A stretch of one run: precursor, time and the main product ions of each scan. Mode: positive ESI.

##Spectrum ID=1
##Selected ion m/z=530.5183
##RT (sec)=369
mass	norm. int.
89.0601	41
117.0928	36
131.0727	43
133.0867	58
175.1366	37
227.2048	47
229.1188	39
244.1478	36
284.1808	41
309.2808	41
362.9290	37
368.1902	35
406.1484	40
427.2931	36
431.6913	40
507.5097	100
508.0077	36
519.0162	40
$$$$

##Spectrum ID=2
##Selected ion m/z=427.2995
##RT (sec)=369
mass	norm. int.
117.0943	43
143.0632	37
175.1298	35
186.1195	34
227.0536	39
227.1965	36
251.2006	48
285.1828	43
287.2029	40
309.2841	72
322.3149	100
359.2379	37
409.3398	35
411.1623	38
416.1794	41
416.2112	47
425.2216	54
425.3191	43
$$$$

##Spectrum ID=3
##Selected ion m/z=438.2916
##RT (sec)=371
mass	norm. int.
115.0761	35
215.1563	31
292.2278	26
294.1724	53
314.8311	36
331.2219	30
335.8198	27
359.8700	49
368.7855	30
381.2841	47
389.1759	28
401.1769	55
401.3297	34
410.3629	32
412.8279	30
419.1817	100
435.7809	43
438.2923	73
$$$$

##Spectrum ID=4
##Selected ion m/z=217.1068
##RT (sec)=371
mass	norm. int.
99.9843	11
174.2195	2
217.1042	100
$$$$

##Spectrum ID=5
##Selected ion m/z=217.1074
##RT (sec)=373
mass	norm. int.
160.9884	13
183.0339	23
217.1059	100
$$$$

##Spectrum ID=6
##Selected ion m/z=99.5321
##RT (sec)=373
mass	norm. int.
79.0167	73
88.1251	42
97.0278	100
$$$$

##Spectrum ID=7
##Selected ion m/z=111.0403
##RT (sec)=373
mass	norm. int.
79.0171	78
88.0219	100
$$$$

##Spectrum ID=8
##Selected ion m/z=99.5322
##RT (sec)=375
mass	norm. int.
88.0236	91
97.0292	100
$$$$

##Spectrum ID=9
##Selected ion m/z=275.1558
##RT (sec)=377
mass	norm. int.
186.0954	16
189.0203	12
233.9787	18
239.1327	36
242.9285	33
247.0805	13
256.2072	17
257.2479	16
259.1444	17
273.1647	19
275.1545	100
$$$$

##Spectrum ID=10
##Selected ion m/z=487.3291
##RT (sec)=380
mass	norm. int.
101.0593	7
176.1006	6
189.1202	7
207.0505	6
265.8859	6
315.8507	7
326.2489	6
330.8826	6
389.8556	6
392.0285	6
426.0280	8
427.3379	5
459.2800	6
467.8098	8
470.3723	6
471.2714	6
476.5716	5
487.3236	100
$$$$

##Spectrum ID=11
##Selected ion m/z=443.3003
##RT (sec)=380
mass	norm. int.
163.1477	6
207.0698	5
221.1424	4
233.1780	4
241.2295	4
244.8226	4
279.1479	6
301.9791	4
305.2943	5
337.6667	4
351.1367	6
367.1451	4
368.8740	4
395.8454	5
403.1922	5
426.1497	5
441.7734	8
443.2977	100
$$$$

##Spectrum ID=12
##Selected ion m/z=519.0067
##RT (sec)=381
mass	norm. int.
121.1021	38
215.0906	37
243.1491	56
309.2723	32
331.8896	33
332.8483	33
386.4732	93
389.9186	41
390.2820	33
416.8217	36
454.9544	38
482.2906	34
494.3441	37
498.9815	40
507.4929	100
508.0056	68
516.5037	33
517.3884	72
$$$$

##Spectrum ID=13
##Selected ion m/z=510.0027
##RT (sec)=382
mass	norm. int.
305.2118	23
325.8207	26
351.0361	25
383.9945	24
395.4733	31
404.4865	34
414.9516	21
430.3243	21
433.9429	28
444.2585	21
444.4782	32
475.4096	23
498.4884	45
498.5959	29
501.4845	31
505.6060	22
507.4955	100
508.5018	23
$$$$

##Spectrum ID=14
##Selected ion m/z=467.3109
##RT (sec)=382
mass	norm. int.
101.0651	16
131.0759	13
144.0802	22
224.9016	15
244.1653	14
290.9540	16
295.3333	15
309.1435	13
311.8780	14
318.1893	20
341.4075	17
397.0156	17
410.8498	19
444.9488	13
447.3021	15
456.8153	15
464.8033	17
467.3062	100
$$$$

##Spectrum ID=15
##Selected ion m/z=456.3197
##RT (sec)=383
mass	norm. int.
81.0307	47
117.0890	100
157.1235	30
193.1531	29
197.1145	49
233.1720	30
234.1562	29
266.8349	31
291.2231	31
315.1523	72
321.8893	32
357.8624	29
389.2603	29
421.4826	38
434.2240	32
440.4452	29
453.2709	29
456.3129	34
$$$$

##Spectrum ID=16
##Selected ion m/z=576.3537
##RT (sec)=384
mass	norm. int.
89.0591	38
95.0798	36
133.0868	100
133.1049	34
147.1192	53
191.1761	44
207.1819	36
237.2146	39
273.1710	34
277.1866	37
287.1551	42
347.2195	34
357.1919	35
428.8402	52
459.3033	39
503.2448	36
550.3137	35
561.7908	37
$$$$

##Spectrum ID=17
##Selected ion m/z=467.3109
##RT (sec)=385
mass	norm. int.
154.1271	12
177.1122	10
184.9448	11
209.1918	8
223.0626	7
253.2114	12
297.1783	7
299.9084	8
321.1287	10
347.1910	8
382.9645	9
402.9629	11
420.3027	10
431.8334	11
434.2324	10
445.7758	10
455.8096	8
467.3059	100
$$$$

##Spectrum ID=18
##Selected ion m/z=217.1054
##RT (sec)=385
mass	norm. int.
109.1023	16
121.1003	12
131.0036	31
197.0480	2
198.1016	10
204.1161	2
217.1037	100
$$$$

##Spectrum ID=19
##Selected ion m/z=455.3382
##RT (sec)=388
mass	norm. int.
115.0781	5
117.0883	5
186.1916	6
204.9346	6
254.1144	6
278.8737	5
316.8564	5
352.8655	8
400.8621	6
417.2176	4
424.2912	4
434.2399	9
435.2666	5
438.9594	5
439.5377	6
445.8507	4
453.2485	10
455.3356	100
$$$$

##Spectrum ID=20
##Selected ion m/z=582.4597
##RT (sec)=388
mass	norm. int.
241.2105	100
241.2859	34
251.0906	35
253.2206	50
255.2339	49
269.1171	35
283.1732	93
284.1906	34
323.1492	38
329.1823	62
344.7314	54
450.7455	45
492.3668	43
497.2687	34
557.7946	49
559.2941	35
563.1284	38
573.9308	48
$$$$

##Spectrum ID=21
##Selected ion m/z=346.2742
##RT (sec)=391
mass	norm. int.
196.0877	55
219.0465	70
220.1682	19
265.1490	97
269.1114	80
277.8461	40
287.1862	71
304.1852	100
314.2037	72
$$$$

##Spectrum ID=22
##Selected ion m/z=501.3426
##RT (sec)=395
mass	norm. int.
111.1173	5
170.0748	6
207.0576	7
218.1010	7
233.0689	6
255.2316	24
269.2445	5
272.1551	5
333.1935	6
367.8864	5
368.8696	6
396.2155	5
446.8637	5
474.9996	6
480.1702	6
487.5283	6
498.2793	5
501.3402	100
$$$$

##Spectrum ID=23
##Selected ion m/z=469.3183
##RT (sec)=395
mass	norm. int.
109.1000	11
111.1189	13
133.0827	22
161.0508	15
189.0479	17
243.0899	11
250.9280	13
251.0849	15
259.0865	13
282.8940	14
307.8352	14
317.2667	12
326.3398	14
387.2288	13
393.1755	12
401.1601	17
437.2825	12
469.3118	100
$$$$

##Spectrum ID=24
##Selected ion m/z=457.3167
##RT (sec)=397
mass	norm. int.
89.0614	8
101.0581	6
142.9407	7
245.0707	6
292.1330	5
293.8687	6
321.3852	9
323.8481	7
352.8748	9
366.3126	6
367.1475	6
392.3609	6
397.1736	6
440.2547	6
446.4974	7
455.1739	7
455.7059	8
457.3116	100
$$$$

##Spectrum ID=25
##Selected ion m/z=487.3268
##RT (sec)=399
mass	norm. int.
81.0288	12
99.0794	9
115.0753	11
175.1348	11
211.2038	12
233.1800	9
255.2407	11
256.2353	8
273.1581	12
291.2153	14
292.2183	7
294.1725	7
332.1892	9
389.2679	11
390.2547	8
429.3179	12
447.2944	16
487.3195	100
$$$$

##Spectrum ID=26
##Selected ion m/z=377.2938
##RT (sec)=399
mass	norm. int.
103.0403	30
103.0760	19
147.0994	41
151.1159	20
163.0962	100
165.0782	15
165.1172	21
233.1852	21
275.2546	22
299.9080	22
301.2685	14
319.2921	25
345.8965	27
359.3121	14
366.1828	25
375.2505	17
$$$$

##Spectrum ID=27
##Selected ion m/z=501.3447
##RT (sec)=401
mass	norm. int.
89.0610	92
95.0842	47
161.0520	54
204.9637	42
207.0524	44
210.1131	48
211.1646	43
213.0460	45
218.0967	37
227.1039	48
281.2425	79
283.2711	40
326.2061	53
334.2570	40
366.4059	44
385.1761	46
489.7589	66
501.3483	100
$$$$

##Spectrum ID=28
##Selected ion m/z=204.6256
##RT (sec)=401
mass	norm. int.
81.0684	25
111.1214	23
118.9985	12
121.1035	23
130.9991	100
134.9397	22
135.1174	50
140.9997	12
149.0157	68
150.0142	29
152.9682	25
167.0253	41
193.1176	30
$$$$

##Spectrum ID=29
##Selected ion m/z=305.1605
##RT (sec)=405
mass	norm. int.
178.1656	8
232.9301	2
285.2882	11
303.1357	8
305.1570	100
$$$$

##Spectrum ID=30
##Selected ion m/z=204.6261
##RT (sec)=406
mass	norm. int.
86.9743	24
95.0851	27
119.0005	16
121.1029	22
125.0953	20
131.0018	58
133.0387	27
149.0203	21
167.0247	32
169.1528	20
185.0330	18
187.1187	24
193.1161	19
202.1221	100
$$$$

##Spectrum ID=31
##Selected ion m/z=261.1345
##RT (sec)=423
mass	norm. int.
86.1009	10
113.0576	8
123.1204	11
175.1467	8
184.0857	6
204.0219	8
206.8372	7
261.1322	100
$$$$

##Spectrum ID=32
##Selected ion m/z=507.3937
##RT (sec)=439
mass	norm. int.
89.0602	10
133.1024	6
231.1218	6
269.2479	63
270.2545	8
280.9645	5
283.2643	100
284.2703	21
309.2798	7
323.1669	5
349.1811	6
357.3039	7
358.3108	8
358.9957	5
442.5032	7
445.3569	5
446.3595	7
507.3895	17
$$$$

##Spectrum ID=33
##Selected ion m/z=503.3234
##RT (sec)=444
mass	norm. int.
127.0906	13
133.0848	12
221.2241	8
283.2639	100
284.2657	15
295.2830	9
307.2705	10
396.6900	9
420.7522	9
438.2343	8
453.1946	8
487.2778	10
489.3814	17
500.3580	20
500.8224	13
501.3672	13
501.7968	9
503.3217	72
$$$$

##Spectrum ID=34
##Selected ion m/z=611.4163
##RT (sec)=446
mass	norm. int.
85.1037	3
131.0860	3
133.0876	7
174.0743	4
177.1127	5
188.1055	4
238.1725	3
309.2771	15
311.2912	6
331.2106	3
411.3606	3
419.3796	3
554.0092	4
584.9505	3
593.3903	3
595.6967	3
605.9629	3
611.4123	100
$$$$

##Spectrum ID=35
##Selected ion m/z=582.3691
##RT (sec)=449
mass	norm. int.
89.0582	12
133.0853	12
210.1188	11
258.1012	11
283.2630	68
284.2624	18
309.2773	89
311.2934	18
312.2952	17
313.2999	9
314.7556	9
317.1826	10
362.8720	12
514.2791	9
565.4214	11
566.2823	9
580.3650	9
582.3608	100
$$$$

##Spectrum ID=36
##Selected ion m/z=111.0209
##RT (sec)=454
mass	norm. int.
98.0150	100
$$$$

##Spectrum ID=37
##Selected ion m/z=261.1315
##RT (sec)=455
mass	norm. int.
159.0713	8
161.1044	6
184.8934	11
240.0476	3
261.1328	100
$$$$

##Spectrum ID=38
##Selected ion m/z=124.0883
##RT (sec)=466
mass	norm. int.
123.0927	17
124.0862	100
124.1210	2
124.4554	1
$$$$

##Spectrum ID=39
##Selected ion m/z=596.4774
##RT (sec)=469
mass	norm. int.
126.1367	18
179.1966	14
181.0794	20
234.2277	16
261.2173	18
309.2870	15
311.2945	100
312.3393	14
362.3166	17
385.3278	14
429.3556	28
473.3863	19
492.7954	15
544.2929	18
579.4417	68
580.4446	22
581.4543	14
593.3235	19
$$$$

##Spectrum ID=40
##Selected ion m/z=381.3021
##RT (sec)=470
mass	norm. int.
101.0598	100
118.0943	51
142.8630	51
285.9465	52
335.9943	80
354.8751	69
356.9903	85
$$$$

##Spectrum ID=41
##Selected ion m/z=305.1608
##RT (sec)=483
mass	norm. int.
111.1151	100
165.0634	52
271.9880	59
285.2773	41
285.7828	61
$$$$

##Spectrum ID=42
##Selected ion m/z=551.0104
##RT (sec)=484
mass	norm. int.
245.9395	37
249.0586	32
294.0577	31
307.1822	33
311.2908	54
342.9253	48
431.9423	32
480.9824	32
527.9908	36
528.4941	85
528.9937	83
529.6204	47
535.9346	34
536.9957	69
537.9919	49
538.5098	100
541.4911	37
548.4916	33
$$$$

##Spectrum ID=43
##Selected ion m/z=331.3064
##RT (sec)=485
mass	norm. int.
107.9605	36
149.0587	20
149.0919	29
164.1531	16
165.0119	18
197.2246	20
249.9118	18
253.8364	13
257.2615	13
276.2483	7
284.8092	14
303.9208	14
308.8592	17
308.9005	23
331.3051	100
$$$$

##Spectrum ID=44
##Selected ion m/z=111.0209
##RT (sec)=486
mass	norm. int.
109.0196	100
$$$$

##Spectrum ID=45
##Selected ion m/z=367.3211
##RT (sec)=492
mass	norm. int.
207.0082	22
283.1609	7
295.9237	12
296.8529	15
363.2602	8
365.1442	10
365.2973	3
367.3258	100
$$$$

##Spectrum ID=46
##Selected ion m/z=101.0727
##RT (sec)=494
mass	norm. int.
100.1118	18
101.0691	100
101.0937	27
101.1352	3
$$$$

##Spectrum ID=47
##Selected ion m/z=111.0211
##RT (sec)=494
mass	norm. int.
109.0182	100
109.1068	15
$$$$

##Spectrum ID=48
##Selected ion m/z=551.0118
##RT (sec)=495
mass	norm. int.
117.9616	53
133.0832	27
151.0959	31
177.1643	27
199.1714	100
203.1917	26
227.1976	29
305.1453	28
311.2964	67
319.9391	29
324.8516	31
404.2634	27
449.4068	28
462.2523	31
480.9913	39
530.4841	26
537.4953	44
537.9843	26
$$$$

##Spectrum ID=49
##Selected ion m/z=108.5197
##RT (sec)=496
mass	norm. int.
89.0022	30
99.5115	75
108.5170	100
$$$$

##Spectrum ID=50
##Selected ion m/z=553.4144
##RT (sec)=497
mass	norm. int.
133.0842	35
133.9769	53
176.9941	29
199.1762	29
227.1987	100
227.2282	34
228.1994	40
254.1425	60
268.9727	29
333.1822	34
351.8539	29
375.2662	29
417.2303	34
500.7782	36
527.9869	34
528.4972	36
533.7601	45
538.7329	29
$$$$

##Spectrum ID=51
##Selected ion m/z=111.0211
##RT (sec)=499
mass	norm. int.
78.9990	47
97.0085	100
109.0164	59
$$$$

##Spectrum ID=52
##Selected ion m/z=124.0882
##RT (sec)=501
mass	norm. int.
123.0888	7
123.1114	2
124.0372	10
124.0878	100
124.1339	3
$$$$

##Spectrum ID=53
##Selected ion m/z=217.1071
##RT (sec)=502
mass	norm. int.
80.9448	12
153.9366	11
175.0917	3
200.9436	7
217.1069	100
$$$$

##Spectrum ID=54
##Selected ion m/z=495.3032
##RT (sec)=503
mass	norm. int.
85.0999	100
158.9660	57
177.1105	45
289.2708	57
297.0697	69
337.8987	20
362.1992	92
435.1651	54
458.7583	39
475.0948	28
492.3460	72
493.3503	30
$$$$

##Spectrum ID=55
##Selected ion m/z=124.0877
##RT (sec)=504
mass	norm. int.
123.0937	19
123.1206	3
124.0876	100
124.1159	5
$$$$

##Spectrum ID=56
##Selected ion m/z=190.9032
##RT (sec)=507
mass	norm. int.
167.9441	100
184.2777	21
$$$$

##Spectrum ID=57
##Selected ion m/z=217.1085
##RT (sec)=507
mass	norm. int.
133.9285	10
159.0805	11
171.9432	10
192.9657	8
217.1068	100
$$$$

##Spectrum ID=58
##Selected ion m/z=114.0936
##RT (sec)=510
mass	norm. int.
86.0583	9
89.9994	16
96.0808	13
114.0912	100
$$$$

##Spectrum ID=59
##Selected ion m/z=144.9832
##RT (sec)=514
mass	norm. int.
103.9550	23
121.9649	100
126.7452	12
144.9805	82
$$$$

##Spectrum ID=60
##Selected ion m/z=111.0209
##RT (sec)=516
mass	norm. int.
100.0430	100
$$$$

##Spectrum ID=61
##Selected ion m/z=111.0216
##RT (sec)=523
mass	norm. int.
97.0102	100
$$$$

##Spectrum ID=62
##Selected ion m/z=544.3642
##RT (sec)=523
mass	norm. int.
133.0906	18
227.1996	31
235.1599	24
267.2650	7
289.0643	29
355.2406	33
482.8338	9
488.8603	14
491.5232	27
541.5372	15
541.5948	11
541.8819	42
544.3577	100
$$$$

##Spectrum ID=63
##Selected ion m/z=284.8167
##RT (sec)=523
mass	norm. int.
173.9742	32
227.0965	5
239.8812	23
240.8720	36
243.8799	32
258.9058	15
268.3264	11
268.7070	16
279.9023	100
283.1700	23
283.2205	18
$$$$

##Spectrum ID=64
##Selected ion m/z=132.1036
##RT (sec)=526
mass	norm. int.
86.0950	56
87.1096	14
101.0111	23
111.0214	15
113.0144	10
116.9723	23
132.1053	100
$$$$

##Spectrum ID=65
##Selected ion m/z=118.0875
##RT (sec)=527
mass	norm. int.
93.0534	18
98.0116	4
118.0852	100
$$$$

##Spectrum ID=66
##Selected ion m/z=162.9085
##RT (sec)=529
mass	norm. int.
117.9586	30
145.1189	46
162.9082	100
$$$$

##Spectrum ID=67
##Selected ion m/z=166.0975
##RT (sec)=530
mass	norm. int.
83.0620	16
123.0543	22
124.0897	71
149.0729	13
166.0999	100
$$$$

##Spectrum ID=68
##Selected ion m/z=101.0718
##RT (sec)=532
mass	norm. int.
101.0719	100
$$$$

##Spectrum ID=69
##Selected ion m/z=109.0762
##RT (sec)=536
mass	norm. int.
108.1040	100
109.0534	67
109.0688	87
$$$$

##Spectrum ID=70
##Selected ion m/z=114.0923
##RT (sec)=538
mass	norm. int.
114.0912	100
$$$$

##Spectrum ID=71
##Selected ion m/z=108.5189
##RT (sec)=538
mass	norm. int.
108.0808	100
$$$$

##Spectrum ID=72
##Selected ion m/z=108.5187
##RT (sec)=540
mass	norm. int.
99.5124	100
$$$$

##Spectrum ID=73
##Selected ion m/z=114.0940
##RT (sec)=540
mass	norm. int.
114.0540	33
114.0895	100
$$$$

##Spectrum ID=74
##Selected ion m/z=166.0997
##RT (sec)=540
mass	norm. int.
137.1306	5
166.0989	100
$$$$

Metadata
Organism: Homo sapiens
Acquired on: maXis
Sample: material: facial skin swab; extract: ethanol-water 1:1; method: C18 reverse phase, ESI positive, maXis; clinical group: healthy
Data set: Shiseido skin samples
Keywords: skin, beauty products
